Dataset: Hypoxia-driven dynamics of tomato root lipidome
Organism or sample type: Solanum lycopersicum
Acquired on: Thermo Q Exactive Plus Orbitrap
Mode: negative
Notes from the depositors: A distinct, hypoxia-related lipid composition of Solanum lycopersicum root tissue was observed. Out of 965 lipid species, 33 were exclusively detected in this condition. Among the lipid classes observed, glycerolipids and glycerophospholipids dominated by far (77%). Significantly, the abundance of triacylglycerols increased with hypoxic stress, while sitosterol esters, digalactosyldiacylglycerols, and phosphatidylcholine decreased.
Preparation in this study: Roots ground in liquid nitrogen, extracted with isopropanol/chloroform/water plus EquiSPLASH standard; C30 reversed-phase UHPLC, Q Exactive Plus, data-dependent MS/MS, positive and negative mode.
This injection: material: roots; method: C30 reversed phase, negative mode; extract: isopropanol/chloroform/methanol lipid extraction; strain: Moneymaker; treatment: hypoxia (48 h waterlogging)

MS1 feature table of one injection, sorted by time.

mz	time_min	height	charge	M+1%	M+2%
842.619	22.94	7.0e4	-	-	-
881.652	22.97	2.6e5	1	63	28
260.916	22.97	7.9e4	-	-	-
193.931	22.97	5.3e4	-	-	-
340.236	22.99	4.4e5	-	-	-
158.968	22.99	1.1e5	-	-	-
115.915	22.99	9.7e4	-	-	-
796.668	22.99	8.7e4	1	50	-
124.990	22.99	5.4e4	-	-	-
370.222	23.02	4.8e5	-	-	-
213.910	23.02	2.0e5	1	14	-
334.855	23.02	7.0e4	-	-	-
416.228	23.02	6.5e4	-	-	-
307.905	23.02	5.9e4	-	-	-
329.902	23.02	5.4e4	-	-	-
116.931	23.02	5.2e4	-	-	-
226.978	23.05	4.1e5	-	-	-
884.638	23.05	1.0e5	1	71	-
158.892	23.05	8.1e4	-	-	-
115.916	23.05	7.2e4	-	-	-
583.136	23.05	5.7e4	-	-	-
119.923	23.05	5.5e4	-	-	-
112.980	23.07	1.8e5	-	-	-
740.642	23.07	1.5e5	1	58	-
127.039	23.07	1.2e5	-	-	-
854.619	23.07	7.6e4	-	-	-
231.931	23.10	2.8e5	-	-	-
800.618	23.10	2.2e5	1	47	13
551.199	23.10	1.6e5	-	-	-
808.630	23.10	8.3e4	1	63	-
112.981	23.13	2.0e5	-	-	-
239.060	23.13	1.6e5	-	-	-
165.040	23.13	1.1e5	-	-	-
313.079	23.13	1.0e5	-	-	-
598.192	23.13	6.6e4	-	-	-
113.025	23.13	6.2e4	-	-	-
101.634	23.15	7.6e4	-	-	-
223.028	23.15	7.2e4	-	-	-
248.960	23.21	1.7e5	-	-	-
990.754	23.23	8.8e4	1	71	-
843.636	23.26	6.1e4	1	53	-
112.946	23.31	1.5e5	-	-	-
112.998	23.31	9.4e4	-	-	-
217.854	23.31	9.1e4	-	-	-
183.897	23.31	7.5e4	-	-	-
900.715	23.31	7.1e4	1	63	-
159.041	23.31	5.8e4	-	-	-
209.849	23.31	5.7e4	-	-	-
895.668	23.34	9.2e4	1	55	-
826.633	23.34	8.5e4	1	46	-
127.039	23.37	1.2e5	-	-	-
353.212	23.37	1.1e5	-	-	-
336.856	23.37	9.9e4	-	-	-
158.968	23.37	9.2e4	-	-	-
158.981	23.37	8.6e4	-	-	-
199.851	23.37	7.2e4	-	-	-
160.935	23.37	7.1e4	-	-	-
201.859	23.37	6.1e4	-	-	-
135.894	23.37	5.8e4	-	-	-
294.950	23.37	5.5e4	-	-	-
134.893	23.39	3.9e5	-	-	-
200.858	23.39	3.0e5	-	-	-
113.023	23.39	2.7e5	-	-	-
694.636	23.39	1.8e5	1	48	-
189.888	23.39	8.5e4	-	-	-
333.856	23.39	7.6e4	-	-	-
256.906	23.39	6.6e4	-	-	-
212.849	23.39	5.6e4	-	-	-
116.924	23.39	5.5e4	-	-	-
712.647	23.39	5.2e4	-	-	-
258.901	23.42	5.1e5	-	-	-
112.981	23.42	1.9e5	-	-	-
112.981	23.42	1.7e5	-	-	-
136.890	23.42	1.3e5	-	-	-
157.900	23.42	1.1e5	-	-	-
259.901	23.42	1.1e5	-	-	-
115.915	23.42	9.6e4	-	-	-
930.726	23.42	9.1e4	1	56	-
115.916	23.42	7.9e4	-	-	-
334.855	23.42	7.6e4	-	-	-
192.890	23.42	7.3e4	-	-	-
303.899	23.42	6.5e4	-	-	-
335.856	23.42	5.6e4	-	-	-
114.933	23.45	4.3e5	-	-	-
668.620	23.45	2.9e5	1	41	-
190.888	23.45	1.9e5	-	-	-
158.968	23.45	9.3e4	-	-	-
158.969	23.45	6.7e4	-	-	-
131.034	23.48	3.3e5	-	-	-
724.647	23.48	3.2e5	1	45	-
838.632	23.48	2.8e5	1	56	15
792.634	23.50	6.4e4	-	-	-
112.946	23.53	9.9e4	-	-	-
996.773	23.55	6.6e4	1	66	-
952.738	23.63	8.8e4	1	64	23
883.667	23.65	2.7e5	1	63	20
112.998	23.65	7.5e4	-	-	-
898.700	23.65	1.5e5	1	57	15
127.039	23.65	1.0e5	-	-	-
975.563	23.71	1.2e5	1	59	26
